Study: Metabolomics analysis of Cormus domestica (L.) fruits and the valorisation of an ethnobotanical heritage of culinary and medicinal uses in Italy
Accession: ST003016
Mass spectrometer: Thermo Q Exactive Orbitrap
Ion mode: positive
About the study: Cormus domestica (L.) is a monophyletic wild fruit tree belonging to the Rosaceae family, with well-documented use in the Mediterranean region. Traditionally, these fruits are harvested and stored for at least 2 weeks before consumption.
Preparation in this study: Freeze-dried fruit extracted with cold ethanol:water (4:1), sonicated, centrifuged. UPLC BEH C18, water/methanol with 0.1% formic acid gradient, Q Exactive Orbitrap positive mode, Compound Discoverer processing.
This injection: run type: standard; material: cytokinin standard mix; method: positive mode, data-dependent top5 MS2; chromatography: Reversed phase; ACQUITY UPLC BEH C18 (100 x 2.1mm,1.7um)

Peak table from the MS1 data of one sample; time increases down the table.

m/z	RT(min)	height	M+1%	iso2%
300.2975	1.80	1.4e5	-	-
163.9558	1.80	1.4e5	-	-
188.0077	1.80	1.3e5	-	-
149.0959	1.80	1.2e5	-	-
263.2366	1.83	1.5e5	-	-
142.9618	1.83	1.3e5	-	-
173.9613	1.84	1.3e5	-	-
132.9980	1.85	2.5e5	-	-
196.0081	1.85	1.7e5	-	-
153.9556	1.85	1.5e5	-	-
140.9614	1.85	1.4e5	-	-
117.0908	1.87	1.4e5	-	-
153.0544	1.88	6.2e5	-	-
167.0553	1.88	1.5e5	-	-
195.0987	1.91	1.4e5	-	-
134.0352	1.91	1.3e5	-	-
192.9795	1.92	1.1e5	-	-
106.9631	1.93	1.6e5	-	-
145.9972	1.93	1.4e5	-	-
136.0391	1.93	1.3e5	-	-
122.9292	1.96	1.5e5	-	-
130.9817	1.98	4.7e5	-	-
170.9968	1.98	2.9e5	-	-
151.1479	1.98	1.4e5	-	-
105.0697	1.99	1.4e5	-	-
163.9558	1.99	1.3e5	-	-
138.0912	1.99	1.3e5	-	-
153.0545	2.00	6.8e5	-	-
83.0853	2.00	2.0e5	-	-
219.2105	2.00	1.5e5	-	-
209.1534	2.00	1.2e5	-	-
108.0442	2.02	1.5e5	-	-
223.2054	2.02	1.5e5	-	-
95.0490	2.02	1.4e5	-	-
152.0163	2.02	1.4e5	-	-
195.1741	2.02	1.4e5	-	-
107.0007	2.02	1.4e5	-	-
133.0493	2.02	1.3e5	-	-
123.0137	2.03	1.7e5	-	-
128.9795	2.06	1.4e5	-	-
146.9940	2.07	1.3e5	-	-
151.0450	2.07	1.3e5	-	-
148.9756	2.09	1.4e6	-	-
195.1128	2.09	1.4e5	-	-
284.9998	2.10	1.2e5	-	-
172.9423	2.11	1.3e5	-	-
128.1069	2.13	1.6e5	-	-
117.0908	2.13	1.4e5	-	-
133.1010	2.13	1.4e5	-	-
130.1225	2.13	1.4e5	-	-
113.0344	2.14	7.2e5	-	-
241.2159	2.14	5.2e5	-	-
151.0752	2.14	3.6e5	-	-
369.3513	2.14	2.5e5	-	-
139.9238	2.14	2.1e5	-	-
297.2420	2.14	1.9e5	-	-
173.1534	2.14	1.8e5	-	-
152.9972	2.14	1.7e5	-	-
327.2526	2.14	1.7e5	-	-
187.0966	2.14	1.5e5	-	-
165.0242	2.14	1.3e5	-	-
129.0657	2.15	6.9e5	-	-
227.2002	2.15	5.8e5	-	-
139.0388	2.15	5.7e5	-	-
154.0496	2.15	2.0e5	-	-
141.1272	2.15	1.7e5	-	-
228.1956	2.15	1.5e5	-	-
158.0267	2.15	1.5e5	-	-
162.0548	2.15	1.5e5	-	-
229.1796	2.15	1.4e5	-	-
156.1381	2.15	1.3e5	-	-
123.0439	2.18	8.6e5	-	-
211.1690	2.18	1.5e5	-	-
149.0959	2.18	1.5e5	-	-
136.0391	2.19	1.7e5	-	-
180.0734	2.19	1.4e5	-	-
264.2684	2.21	3.2e5	-	-
195.1378	2.21	1.5e5	-	-
148.9756	2.22	1.3e6	-	-
273.1670	2.22	1.5e5	-	-
188.0916	2.24	1.5e5	-	-
175.0963	2.25	1.3e5	-	-
203.0523	2.26	1.3e5	-	-
72.9369	2.29	1.2e5	-	-
97.1010	2.30	1.8e5	-	-
263.2367	2.30	1.8e5	-	-
161.0442	2.30	1.4e5	-	-
300.2896	2.30	1.4e5	-	-
163.9558	2.30	1.4e5	-	-
286.2819	2.30	1.3e5	-	-
146.9612	2.30	1.3e5	-	-
154.0861	2.30	1.3e5	-	-
165.0242	2.32	1.6e5	-	-
187.0967	2.32	1.4e5	-	-
122.9293	2.32	1.3e5	-	-
157.9740	2.32	1.1e5	-	-
130.1225	2.33	1.3e5	-	-
119.9503	2.35	1.4e5	-	-
134.0598	2.35	1.0e5	-	-
251.2003	2.36	1.1e5	-	-
188.0916	2.37	1.4e5	-	-
124.0756	2.37	1.2e5	-	-
158.0268	2.40	1.3e5	-	-
161.0442	2.43	1.3e5	-	-
180.0336	2.43	1.1e5	-	-
141.1272	2.44	1.3e5	-	-
152.1279	2.45	3.3e5	-	-
124.0967	2.47	5.7e5	-	-
165.0242	2.47	1.5e5	-	-
152.9973	2.47	1.3e5	-	-
228.1956	2.48	2.1e5	-	-
155.0338	2.48	1.8e5	-	-
98.0599	2.48	1.2e5	-	-
211.1690	2.52	1.4e5	-	-
162.0548	2.52	1.2e5	-	-
126.0548	2.54	3.7e5	-	-
285.2421	2.54	1.4e5	-	-
194.1174	2.55	1.6e6	-	-
135.0230	2.55	1.4e5	-	-
108.0442	2.55	1.4e5	-	-
139.0864	2.55	1.3e5	-	-
209.1534	2.55	1.2e5	-	-
148.9757	2.56	1.2e6	-	-
198.1851	2.56	1.1e5	-	-
180.9792	2.58	1.4e5	-	-
224.1279	2.59	2.1e5	-	-
188.0077	2.59	1.3e5	-	-
130.9235	2.59	1.3e5	-	-
236.9901	2.61	1.1e5	-	-
136.0754	2.62	3.4e5	-	-
178.1224	2.63	1.0e6	12	-
195.1128	2.63	1.6e5	-	-
187.0968	2.63	1.4e5	-	-
89.0708	2.65	1.4e5	-	-
220.1189	2.66	2.9e5	-	-
133.1010	2.66	1.2e5	-	-
215.1249	2.67	1.2e5	-	-
263.2366	2.69	1.5e5	-	-
180.1018	2.70	1.6e5	-	-
97.1010	2.70	1.5e5	-	-
120.1018	2.70	1.3e5	-	-
273.1671	2.71	1.6e5	-	-
90.0548	2.71	1.5e5	-	-
203.0522	2.71	1.3e5	-	-
151.0613	2.74	1.4e6	-	-
160.0966	2.74	1.5e5	-	-
219.1589	2.74	1.3e5	-	-
130.0554	2.76	2.8e5	-	-
241.9538	2.77	1.5e5	-	-
136.0752	2.78	3.3e5	-	-
185.0417	2.78	2.7e5	-	-
136.0392	2.78	1.6e5	-	-
158.0267	2.78	1.5e5	-	-
152.0163	2.78	1.5e5	-	-
223.2053	2.78	1.5e5	-	-
168.1018	2.78	1.4e5	-	-
313.2734	2.78	1.4e5	-	-
162.0548	2.78	1.3e5	-	-
141.1272	2.78	1.1e5	-	-
156.0420	2.80	2.5e5	-	-
141.9208	2.80	1.7e5	-	-
210.1123	2.80	1.6e5	-	-
146.1173	2.80	1.4e5	-	-
195.0262	2.80	1.3e5	-	-
191.1037	2.81	8.4e5	-	-
208.1330	2.81	2.4e5	-	-
327.2527	2.81	1.9e5	-	-
227.1750	2.81	1.6e5	-	-
139.0864	2.81	1.6e5	-	-
130.1225	2.81	1.4e5	-	-
189.0046	2.81	1.4e5	-	-
213.1595	2.81	1.3e5	-	-
142.1225	2.81	1.2e5	-	-
217.1043	2.82	6.8e5	-	-
195.0987	2.82	2.1e5	-	-
137.0250	2.82	1.6e5	-	-
140.0340	2.82	1.4e5	-	-
188.0078	2.82	1.3e5	-	-
240.1801	2.84	3.1e5	-	-
209.1534	2.84	1.3e5	-	-
166.1225	2.85	2.3e5	-	-
215.1247	2.85	1.4e5	-	-
122.9293	2.85	1.3e5	-	-
183.0620	2.86	1.4e5	-	-
199.0573	2.88	1.7e5	-	-
163.9558	2.91	1.8e5	-	-
285.2423	2.92	2.0e5	-	-
156.1382	2.92	1.5e5	-	-
148.9531	2.93	8.3e5	-	-
501.1524	2.93	5.4e5	-	-
141.0544	2.93	3.0e5	-	-
157.0859	2.93	2.7e5	-	-
427.4326	2.93	2.6e5	-	-
211.1693	2.93	2.1e5	-	-
100.9318	2.93	1.9e5	-	-
174.9885	2.93	1.8e5	-	-
159.9819	2.93	1.8e5	-	-
179.9917	2.93	1.8e5	-	-
140.9614	2.93	1.8e5	-	-
251.9730	2.93	1.7e5	-	-
157.0495	2.93	1.6e5	-	-
139.0388	2.95	5.2e5	-	-
220.0920	2.95	4.1e5	-	-
371.1009	2.95	3.7e5	-	-
85.0647	2.95	3.6e5	-	-
155.0338	2.95	2.0e5	-	-
152.1068	2.95	1.6e5	-	-
114.9714	2.95	1.5e5	-	-
243.1951	2.95	1.5e5	-	-
163.0500	2.96	3.6e5	-	-
219.6647	2.96	3.3e5	-	-
164.9770	2.96	3.2e5	-	-
157.0970	2.96	3.1e5	-	-
229.1795	2.96	2.3e5	-	-
225.1845	2.96	1.9e5	-	-
273.1668	2.96	1.7e5	-	-
128.1069	2.96	1.6e5	-	-
251.1851	2.97	2.8e5	-	-
503.1508	2.97	2.4e5	-	-
98.0599	2.97	1.3e5	-	-
348.1639	2.99	2.1e5	-	-
173.9613	2.99	2.1e5	-	-
292.1986	3.00	1.9e5	-	-
188.0916	3.00	1.6e5	-	-
243.0980	3.01	3.7e5	-	-
166.0862	3.01	2.5e5	-	-
223.9795	3.01	2.0e5	-	-
98.9611	3.01	1.5e5	-	-
119.0350	3.03	9.8e5	-	-
218.5416	3.03	4.6e5	-	-
221.7138	3.03	4.5e5	-	-
231.0833	3.03	3.9e5	-	-
153.0070	3.03	3.4e5	-	-
135.0534	3.03	3.2e5	-	-
278.0780	3.03	2.8e5	-	-
264.0830	3.03	2.3e5	-	-
185.0807	3.03	2.3e5	-	-
439.2306	3.03	2.2e5	-	-
184.1330	3.03	1.8e5	-	-
223.2054	3.03	1.7e5	-	-
200.0921	3.03	1.7e5	-	-
246.1317	3.03	1.4e5	-	-
337.1978	3.04	5.2e5	-	-
146.1538	3.04	4.6e5	-	-
371.1588	3.04	3.6e5	-	-
203.1276	3.04	2.0e5	-	-
195.1127	3.04	2.0e5	-	-
250.1290	3.04	1.9e5	-	-
206.1401	3.05	8.4e5	-	-
208.1550	3.05	1.6e5	-	-
186.0117	3.07	2.2e5	-	-
140.9956	3.07	2.0e5	-	-
90.0549	3.08	1.6e5	-	-
368.1561	3.09	6.7e5	-	-
121.0283	3.09	2.0e5	-	-
183.1378	3.09	1.8e5	-	-
180.0733	3.09	1.4e5	-	-
137.0250	3.12	1.5e5	-	-
243.0474	3.12	1.4e5	-	-
170.9814	3.12	1.4e5	-	-
140.9614	3.14	1.6e5	-	-
141.9510	3.15	4.5e5	-	-
97.0395	3.15	2.5e5	-	-
150.9513	3.15	2.0e5	-	-
181.1585	3.15	1.6e5	-	-
86.9926	3.15	1.4e5	-	-
152.0163	3.18	1.5e5	-	-
138.9890	3.18	1.2e5	-	-
153.0545	3.19	5.6e5	-	-
139.0387	3.19	4.9e5	-	-
136.1119	3.20	9.2e5	-	-
185.0417	3.20	2.5e5	-	-
127.0346	3.20	2.2e5	-	-
250.9713	3.20	2.1e5	-	-
124.0756	3.20	1.4e5	-	-
209.1535	3.20	1.3e5	-	-
236.1139	3.23	2.0e5	-	-
284.9999	3.23	1.6e5	-	-
297.0824	3.23	1.5e5	-	-
251.9727	3.23	1.5e5	-	-
128.9869	3.25	1.7e5	-	-
148.0967	3.26	1.4e5	-	-
140.0340	3.26	1.4e5	-	-
186.1122	3.27	2.0e5	-	-
180.1592	3.27	1.4e5	-	-
259.1472	3.27	1.3e5	-	-
135.1014	3.29	3.4e5	-	-
273.1670	3.29	1.8e5	-	-
187.0946	3.29	1.6e5	-	-
108.0442	3.29	1.5e5	-	-
175.0963	3.30	1.5e5	-	-
160.0966	3.30	1.5e5	-	-
179.9917	3.30	1.4e5	-	-
241.9538	3.30	1.4e5	-	-
107.9597	3.30	1.3e5	-	-
165.1272	3.32	1.4e5	-	-
98.9611	3.32	1.3e5	-	-
155.1541	3.33	1.6e5	-	-
149.1323	3.33	1.4e5	-	-
88.0837	3.36	1.7e5	-	-
137.0250	3.36	1.6e5	-	-
130.1538	3.36	1.3e5	-	-
180.1019	3.37	2.5e5	-	-
120.0443	3.37	1.6e5	-	-
327.2527	3.37	1.5e5	-	-
187.0966	3.37	1.4e5	-	-
313.2734	3.38	1.6e5	-	-
200.2008	3.38	1.4e5	-	-
133.1010	3.38	1.3e5	-	-
213.1595	3.38	1.3e5	-	-
115.0365	3.40	7.1e5	-	-
150.9514	3.40	1.9e5	-	-
152.9506	3.40	1.7e5	-	-
437.3454	3.40	1.2e5	-	-
190.1259	3.41	1.9e5	-	-
124.0756	3.44	1.6e5	-	-
112.0504	3.44	1.4e5	-	-
140.0705	3.44	1.3e5	-	-
171.9500	3.44	1.2e5	-	-
209.9819	3.44	1.2e5	-	-
289.0893	3.45	2.1e5	-	-
165.9809	3.47	1.2e5	-	-
228.1593	3.48	1.5e5	-	-
140.0341	3.48	1.4e5	-	-
158.0811	3.48	1.4e5	-	-
232.1541	3.49	2.2e5	-	-
163.9559	3.49	2.0e5	-	-
206.1538	3.49	1.4e5	-	-
204.1229	3.49	1.3e5	-	-
117.0908	3.51	1.6e5	-	-
139.9238	3.53	1.7e5	-	-
157.0496	3.55	2.2e5	-	-
144.1745	3.55	1.8e5	-	-
168.1018	3.55	1.6e5	-	-
248.1855	3.55	1.5e5	-	-
155.1429	3.55	1.4e5	-	-
133.1010	3.55	1.3e5	-	-
122.0810	3.55	1.2e5	-	-
239.1486	3.56	5.5e5	-	-
106.0862	3.56	1.5e5	-	-
158.0865	3.56	1.5e5	-	-
139.0388	3.57	3.9e5	-	-
343.3388	3.57	1.7e5	-	-
140.9614	3.57	1.7e5	-	-
241.9538	3.57	1.5e5	-	-
211.1298	3.60	1.6e5	-	-
313.2734	3.60	1.3e5	-	-
128.9869	3.60	1.3e5	-	-
243.0474	3.62	2.8e5	-	-
102.0090	3.62	1.2e5	-	-
199.0574	3.63	3.5e5	-	-
187.0969	3.63	2.0e5	-	-
275.1099	3.64	3.1e5	-	-
90.0912	3.64	2.1e5	-	-
284.2066	3.64	2.0e5	-	-
130.9234	3.64	1.6e5	-	-
327.3366	3.64	1.5e5	-	-
200.1643	3.64	1.5e5	-	-
215.1250	3.64	1.4e5	-	-
136.0392	3.64	1.4e5	-	-
105.0698	3.64	1.3e5	-	-
261.1306	3.67	5.0e5	-	-
139.0387	3.67	3.9e5	-	-
289.0893	3.67	2.9e5	-	-
130.1225	3.67	1.5e5	-	-
248.1854	3.70	1.4e5	-	-
195.1128	3.71	1.6e5	-	-
214.1799	3.72	4.7e5	-	-
174.1486	3.72	3.2e5	-	-
221.0782	3.72	1.4e5	-	-
414.2692	3.74	2.1e5	-	-
108.0442	3.74	1.4e5	-	-
96.9533	3.74	1.3e5	-	-
337.1629	3.75	4.9e5	-	-
127.0345	3.75	1.8e5	-	-
180.0734	3.75	1.4e5	-	-
158.0962	3.77	2.3e5	-	-
150.9514	3.77	2.0e5	-	-
128.9869	3.77	1.5e5	-	-
229.0681	3.79	2.0e5	-	-
239.0887	3.79	1.9e5	-	-
239.1613	3.79	1.4e5	-	-
156.1381	3.81	1.3e5	-	-
250.0860	3.81	1.2e5	-	-
183.0622	3.82	2.0e5	-	-
142.0861	3.85	1.7e5	-	-
134.0378	3.85	1.4e5	-	-
158.0810	3.86	1.5e5	-	-
152.9505	3.87	2.0e5	-	-
209.1536	3.87	1.9e5	-	-
256.1904	3.87	1.9e5	-	-
190.9793	3.87	1.6e5	-	-
493.0901	3.89	1.2e6	22	41
255.2508	3.89	3.8e5	-	-
149.0596	3.89	2.5e5	-	-
228.1956	3.89	2.3e5	-	-
256.0420	3.89	2.3e5	-	-
192.1148	3.89	2.1e5	-	-
200.2008	3.89	2.1e5	-	-
328.2329	3.89	2.0e5	-	-
